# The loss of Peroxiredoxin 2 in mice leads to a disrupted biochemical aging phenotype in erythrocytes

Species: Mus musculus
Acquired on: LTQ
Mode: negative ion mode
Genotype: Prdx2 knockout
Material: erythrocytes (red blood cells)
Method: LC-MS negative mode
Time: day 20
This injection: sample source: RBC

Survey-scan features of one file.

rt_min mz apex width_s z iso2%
3.14 431.1 1.5e3 4 - -
3.14 336.8 1.4e3 3 - -
3.15 647.5 2.7e3 2 - -
3.15 174.2 2.4e3 14 - -
3.15 409.4 1.7e3 3 - -
3.16 385.2 5.0e3 2 1 -
3.16 216.3 2.1e3 5 - -
3.16 333.2 1.4e3 12 - -
3.17 331.1 2.3e3 8 - -
3.17 268.1 1.7e3 8 - -
3.18 280.3 2.2e3 3 - -
3.18 411.7 1.6e3 4 - -
3.19 316.4 2.0e3 4 - -
3.19 329.8 1.7e3 4 - -
3.19 462.2 1.1e4 2 1 14
3.19 314.9 1.8e3 4 - -
3.19 266.5 1.6e3 5 - -
3.19 484.3 1.5e3 5 - -
3.19 312.9 1.4e3 4 - -
3.20 300.7 2.8e3 2 - -
3.20 322.8 1.4e3 5 - -
3.21 334.5 2.6e3 3 - -
3.21 160.2 2.1e3 14 - -
3.21 772.1 1.4e3 3 - -
3.22 325.2 1.9e3 5 - -
3.22 339.5 1.8e3 5 - -
3.23 316.8 5.3e3 3 - -
3.23 440.4 1.6e3 2 - -
3.23 296.4 1.4e3 8 - -
3.24 385.2 2.9e3 2 - -
3.24 265.2 1.9e3 9 - -
3.24 691.4 1.6e3 3 - -
3.25 234.2 1.8e3 4 - -
3.26 144.3 5.0e3 14 - -
3.26 197.0 6.7e3 5 - -
3.26 518.2 1.8e3 16 - -
3.27 202.3 4.0e3 2 - -
3.27 301.0 3.4e3 5 - -
3.28 552.4 1.4e3 4 - -
3.28 498.6 1.3e3 3 - -
3.28 344.9 1.3e3 7 1 -
3.29 390.6 1.4e3 3 - -
3.29 240.1 5.0e3 2 - -
3.29 520.1 2.2e3 2 - -
3.29 302.0 1.9e3 3 - -
3.29 627.7 1.7e3 4 - -
3.29 418.4 1.6e3 10 - -
3.30 228.3 6.4e3 5 - -
3.30 372.8 3.2e3 6 1 -
3.30 326.7 2.4e3 5 - -
3.30 456.3 1.6e3 2 - -
3.30 344.4 1.6e3 10 - -
3.30 482.8 1.4e3 4 1 -
3.31 363.3 2.2e3 8 - -
3.31 540.1 1.9e3 5 - -
3.31 416.6 1.5e3 3 - -
3.31 342.8 1.4e3 5 - -
3.32 272.8 2.4e3 8 - -
3.32 339.0 1.8e3 3 - -
3.32 360.9 2.2e3 3 - -
3.32 324.7 1.7e3 3 - -
3.32 313.3 1.5e3 6 - -
3.33 333.8 1.7e3 10 - -
3.33 432.9 1.6e3 5 - -
3.33 552.2 1.5e3 4 - -
3.34 156.4 2.8e3 8 - -
3.35 132.2 3.9e3 48 - -
3.35 418.1 2.1e3 2 - -
3.35 490.4 1.7e3 3 - -
3.35 314.8 1.6e3 4 - -
3.35 259.2 1.5e3 2 - -
3.35 208.2 7.1e3 2 - -
3.35 300.6 2.4e3 5 - -
3.35 250.2 2.1e3 2 - -
3.36 330.8 4.5e3 5 - -
3.36 264.4 2.5e3 6 - -
3.36 434.5 2.1e3 8 - -
3.36 367.4 1.6e3 2 - -
3.36 456.5 1.4e3 3 - -
3.37 252.0 1.2e4 3 - -
3.37 286.7 2.0e3 11 - -
3.37 524.5 1.7e3 9 - -
3.37 458.5 1.6e3 7 - -
3.38 142.3 4.9e3 3 - -
3.38 416.9 1.7e3 3 - -
3.38 204.2 1.7e3 5 - -
3.38 481.2 1.4e3 5 - -
3.38 377.3 1.3e3 3 - -
3.39 280.5 2.9e3 5 - -
3.39 372.6 2.2e3 7 - -
3.39 451.0 2.0e3 2 - -
3.40 338.6 1.9e3 9 - -
3.40 752.4 1.3e3 2 - -
3.41 208.1 8.4e3 2 - -
3.41 313.0 5.2e3 3 1 -
3.41 460.2 4.7e3 2 1 -
3.41 482.0 1.5e3 4 - -
3.42 329.5 1.8e3 2 - -
3.42 417.4 1.7e3 3 - -
3.42 478.3 1.6e3 4 - -
3.42 315.3 2.0e3 3 - -
3.42 454.4 1.7e3 7 - -
3.42 476.4 1.6e3 3 - -
3.42 502.6 1.5e3 8 - -
3.42 404.0 1.3e3 5 - -
3.43 432.2 8.2e3 2 1 -
3.43 246.7 1.7e3 4 - -
3.43 463.9 1.6e3 8 - -
3.43 455.9 1.5e3 11 - -
3.43 602.4 1.5e3 7 - -
3.44 240.2 2.8e3 5 - -
3.44 224.2 2.1e3 3 - -
3.44 621.2 1.4e3 6 - -
3.45 331.5 1.6e3 7 - -
3.46 247.1 1.7e3 3 - -
3.47 456.5 2.7e3 4 - -
3.47 286.3 2.0e3 6 - -
3.47 268.4 2.0e3 7 - -
3.47 502.3 1.7e3 10 - -
3.47 309.3 1.3e3 5 - -
3.48 280.4 3.0e3 8 - -
3.48 274.2 1.4e3 4 - -
3.48 136.2 8.5e3 5 - -
3.48 154.2 3.0e3 15 - -
3.50 250.2 1.9e3 5 - -
3.50 288.7 1.4e3 4 - -
3.51 333.8 2.4e3 5 - -
3.51 272.6 1.6e3 3 - -
3.51 643.7 1.5e3 2 - -
3.51 294.2 1.4e3 3 - -
3.51 492.4 1.3e3 7 - -
3.51 441.8 2.1e3 2 - -
3.51 884.2 2.0e3 2 - -
3.51 431.4 1.8e3 4 - -
3.51 540.5 1.5e3 3 1 -
3.51 498.3 1.5e3 4 - -
3.51 524.4 1.4e3 4 - -
3.52 431.1 1.8e3 9 - -
3.52 480.4 1.6e3 4 - -
3.53 144.3 9.3e3 4 - -
3.53 309.1 1.7e3 2 - -
3.54 313.1 6.3e3 3 - -
3.54 440.8 2.8e3 4 - -
3.54 266.5 2.8e3 16 - -
3.54 314.2 2.4e3 1 - -
3.54 258.6 2.2e3 6 - -
3.54 460.8 1.4e3 4 - -
3.54 886.0 1.4e3 3 - -
3.54 325.0 2.2e3 12 - -
3.54 441.4 2.2e3 4 - -
3.54 299.3 2.1e3 5 - -
3.54 442.4 1.6e3 8 - -
3.54 490.5 1.4e3 12 - -
3.55 244.1 2.9e3 10 - -
3.55 329.1 2.7e3 2 - -
3.55 434.1 2.1e3 5 - -
3.55 326.2 2.0e3 10 - -
3.55 432.7 1.5e3 12 - -
3.55 476.8 1.5e3 3 - -
3.55 475.9 1.3e3 8 - -
3.56 202.3 3.9e3 3 - -
3.56 339.4 1.8e3 9 - -
3.56 401.9 1.6e3 3 - -
3.56 439.3 1.5e3 4 - -
3.56 308.7 1.5e3 2 - -
3.56 342.7 1.4e3 5 - -
3.56 248.2 1.4e3 4 - -
3.57 300.4 2.1e3 10 - -
3.57 366.5 1.4e3 9 - -
3.57 259.0 2.0e3 8 - -
3.57 516.4 1.9e3 2 - -
3.57 373.6 1.7e3 17 - -
3.57 333.9 1.6e3 3 - -
3.57 324.4 1.4e3 5 - -
3.57 407.6 1.3e3 10 - -
3.58 642.3 1.5e3 5 - -
3.59 188.1 2.5e3 56 - -
3.59 501.4 2.3e3 2 - -
3.59 620.4 1.3e3 5 - -
3.60 309.3 1.6e3 4 - -
3.60 466.5 1.4e3 3 - -
3.61 469.1 7.2e3 3 1 18
3.61 370.2 1.6e3 4 - -
3.61 546.7 1.6e3 3 - -
3.61 506.9 1.4e3 11 - -
3.61 416.8 2.3e3 3 - -
3.61 303.2 2.0e3 5 - -
3.61 392.4 1.9e3 5 - -
3.61 310.6 1.7e3 5 - -
3.61 512.0 1.5e3 9 - -
3.62 303.7 5.0e3 1 1 -
3.62 514.3 1.5e3 5 - -
3.62 387.1 1.5e3 2 - -
3.62 506.2 1.4e3 2 - -
3.62 482.1 1.4e3 5 - -
3.62 526.0 1.4e3 3 - -
3.63 513.0 2.7e3 2 - -
3.63 299.3 2.6e3 11 - -
3.63 338.4 1.7e3 13 - -
3.63 240.5 1.6e3 2 - -
3.63 456.1 1.5e3 3 - -
3.64 221.1 4.7e3 3 - -
3.64 450.7 1.9e3 7 - -
3.64 587.4 1.4e3 2 1 -
3.64 344.9 1.3e3 5 - -
3.64 224.2 3.4e3 3 - -
3.64 356.7 2.6e3 12 - -
3.64 446.0 1.4e3 5 - -
3.65 333.5 2.5e3 5 - -
3.65 434.4 1.9e3 7 - -
3.66 325.1 2.7e3 12 - -
3.66 250.2 2.5e3 11 - -
3.66 331.1 2.4e3 5 - -
3.66 352.0 1.6e3 2 - -
3.67 524.5 2.4e3 3 - -
3.67 266.9 2.8e3 5 - -
3.67 280.5 2.7e3 12 - -
3.67 326.5 2.4e3 8 - -
3.67 500.2 1.3e3 3 - -
3.68 328.7 4.1e3 5 - -
3.68 418.1 2.0e3 5 - -
3.68 540.2 2.0e3 3 - -
3.68 617.9 1.8e3 5 - -
3.68 308.3 1.6e3 5 - -
3.69 457.7 1.4e3 4 - -
3.70 468.6 1.6e3 5 - -
3.70 247.0 1.6e3 13 - -
3.70 396.4 1.5e3 9 - -
3.70 228.3 4.6e3 4 - -
3.70 295.3 3.3e3 15 - -
3.70 412.7 1.6e3 3 - -
3.71 573.2 1.5e3 3 - -
3.71 432.9 1.4e3 5 - -
3.71 520.8 1.4e3 5 - -
3.71 344.1 1.4e3 5 - -
3.71 365.5 1.4e3 5 - -
3.72 350.8 1.7e3 4 - -
3.73 285.2 2.0e3 7 - -
3.73 555.6 1.6e3 3 1 -
3.73 366.5 1.4e3 4 - -
3.73 500.6 1.3e3 5 - -
3.73 440.5 2.7e3 10 - -
3.73 418.5 2.1e3 5 - -
3.74 356.3 2.3e3 3 - -
3.74 568.5 1.5e3 5 - -
3.74 617.5 1.4e3 4 - -
3.75 287.1 2.3e3 4 - -
3.75 543.0 1.5e3 6 - -
3.76 446.9 4.0e3 1 - -
3.76 329.5 2.0e3 8 - -
3.76 353.6 1.6e3 2 - -
3.76 323.0 1.5e3 10 - -
3.76 371.0 1.4e3 5 - -
3.76 357.6 1.5e3 3 - -
3.76 268.6 1.4e3 4 - -
3.77 446.5 2.5e3 5 - -
3.77 590.0 1.7e3 5 - -
3.78 334.6 4.1e3 31 - -
3.78 298.3 2.3e3 4 - -
3.78 517.8 1.8e3 3 - -
3.78 590.6 1.7e3 7 - -
3.78 448.6 1.6e3 8 - -
3.78 436.6 1.5e3 6 - -
3.78 308.6 1.5e3 3 - -
3.78 584.6 1.4e3 6 - -
3.78 479.8 1.4e3 5 - -
3.78 540.7 1.4e3 7 - -
3.79 144.3 5.2e3 4 - -
3.79 440.0 2.5e3 3 - -
3.79 341.0 2.1e3 5 - -
3.79 522.4 2.0e3 5 - -
3.79 502.6 1.8e3 4 - -
3.79 354.8 1.7e3 2 - -
3.79 301.0 8.2e3 3 1 22
3.79 345.3 2.0e3 1 - -
3.79 500.1 2.0e3 7 - -
3.79 407.9 1.4e3 3 - -
3.79 338.7 1.4e3 3 - -
3.79 447.9 1.3e3 8 - -
3.80 476.3 2.1e3 2 - -
3.80 474.6 2.0e3 2 - -
3.80 333.3 1.5e3 4 - -
3.80 355.6 1.4e3 7 - -
3.81 204.2 3.4e3 3 - -
3.81 350.5 2.9e3 13 - -
3.81 331.7 1.8e3 5 - -
3.81 601.4 1.8e3 2 - -
3.81 638.1 1.4e3 2 - -
3.81 378.7 1.4e3 5 - -
3.81 393.5 1.4e3 6 - -
3.81 634.5 1.4e3 6 - -
3.82 120.2 4.0e3 56 - -
3.82 433.6 1.7e3 5 - -
3.82 344.0 1.5e3 7 - -
3.82 363.1 2.2e3 19 - -
3.82 442.6 1.5e3 10 - -
3.82 330.0 1.4e3 3 - -
3.83 500.5 2.1e3 4 - -
3.83 521.9 1.9e3 4 - -
3.83 484.1 1.8e3 2 - -
3.83 249.1 1.6e3 8 - -
3.83 628.3 1.5e3 6 - -
3.83 376.6 1.5e3 4 - -
3.83 452.8 1.4e3 3 - -
3.83 403.1 1.4e3 4 - -
3.84 454.6 1.6e3 4 - -
3.85 326.2 1.9e3 5 - -
3.85 432.6 1.8e3 5 - -
3.86 418.6 2.8e3 6 - -
3.86 387.0 1.6e3 3 - -
3.86 396.7 1.6e3 4 - -
3.86 626.1 1.6e3 2 - -
3.86 565.3 1.6e3 6 - -
3.86 546.4 1.4e3 4 - -
3.86 395.6 1.4e3 8 - -
3.86 313.1 5.3e3 3 - -
3.86 144.3 5.2e3 2 - -
3.86 250.2 2.3e3 3 - -
3.86 518.7 1.7e3 4 - -
3.86 586.2 1.4e3 13 - -
3.87 328.5 4.4e3 16 - -
3.87 418.3 3.2e3 9 - -
3.87 325.1 2.3e3 2 - -
3.87 584.7 1.7e3 4 - -
3.87 440.0 1.5e3 5 - -
3.87 438.9 1.4e3 4 - -
3.87 612.6 1.3e3 5 - -
3.88 300.8 3.7e3 5 - -
3.88 392.5 1.8e3 10 - -
3.88 288.9 1.7e3 7 - -
3.88 429.6 1.6e3 6 - -
3.88 536.0 1.5e3 2 - -
3.88 577.1 1.4e3 5 - -
3.88 341.0 1.4e3 5 - -
3.88 564.3 1.4e3 3 - -
3.89 456.6 2.5e3 9 - -
3.89 512.6 1.9e3 3 - -
3.89 366.3 1.6e3 8 - -
3.89 404.0 1.4e3 3 - -
3.89 468.6 1.4e3 5 - -
3.89 613.8 1.4e3 4 - -
3.89 252.1 2.0e3 6 - -
3.89 380.5 1.5e3 3 - -
3.89 561.6 1.4e3 3 - -
3.90 118.2 3.3e3 52 - -
3.90 451.6 2.1e3 3 - -
3.90 309.2 2.0e3 6 - -
3.90 620.5 1.7e3 2 - -
3.90 533.9 1.5e3 4 - -
3.90 583.0 1.4e3 4 - -
3.90 455.5 1.4e3 7 - -
3.91 258.4 2.2e3 13 - -
3.91 488.5 1.9e3 3 - -
3.91 375.1 1.7e3 4 - -
3.91 392.9 1.6e3 4 - -
3.91 460.7 1.6e3 9 - -
3.91 369.6 1.5e3 2 - -
3.91 538.9 1.5e3 5 - -
3.92 330.4 3.0e3 9 - -
3.92 501.6 2.3e3 5 - -
3.92 443.8 1.6e3 7 1 -
3.92 462.7 1.6e3 8 - -
3.92 436.7 1.4e3 7 - -
3.92 122.4 1.5e4 3 - -
3.92 322.6 1.7e3 8 - -
3.92 508.9 1.5e3 3 - -
3.92 690.9 1.5e3 3 - -
3.92 359.6 1.5e3 3 - -
3.92 630.0 1.4e3 2 - -
3.93 328.9 3.5e3 3 - -
3.93 370.7 2.1e3 15 - -
3.93 529.7 1.9e3 4 - -
3.93 404.6 1.5e3 2 - -
3.94 333.6 2.4e3 7 - -
3.94 608.1 1.6e3 4 - -
3.94 661.8 1.6e3 3 - -
3.94 495.7 1.4e3 6 - -
3.94 414.4 1.4e3 5 - -
3.94 454.3 1.4e3 5 - -
3.95 300.3 1.9e3 5 - -
3.95 310.4 1.9e3 6 - -
3.95 500.8 1.5e3 7 - -
3.95 484.9 1.4e3 4 - -
3.95 577.3 1.4e3 3 - -
3.95 202.3 5.8e3 4 - -
3.95 433.7 1.8e3 8 - -
3.95 476.8 1.6e3 9 - -
3.95 353.1 1.4e3 6 - -
3.95 452.9 1.4e3 8 - -
3.95 428.3 1.4e3 9 - -
3.96 345.0 3.0e3 2 - -
3.96 265.0 2.8e3 5 - -
3.96 266.3 2.1e3 7 - -
3.96 339.3 2.1e3 10 - -
3.96 366.4 1.8e3 8 - -
3.96 491.3 1.4e3 6 - -
3.97 242.3 1.3e4 2 - -
3.97 346.2 1.7e3 2 - -
3.98 298.2 6.1e3 3 - -
3.98 228.3 5.4e3 10 - -
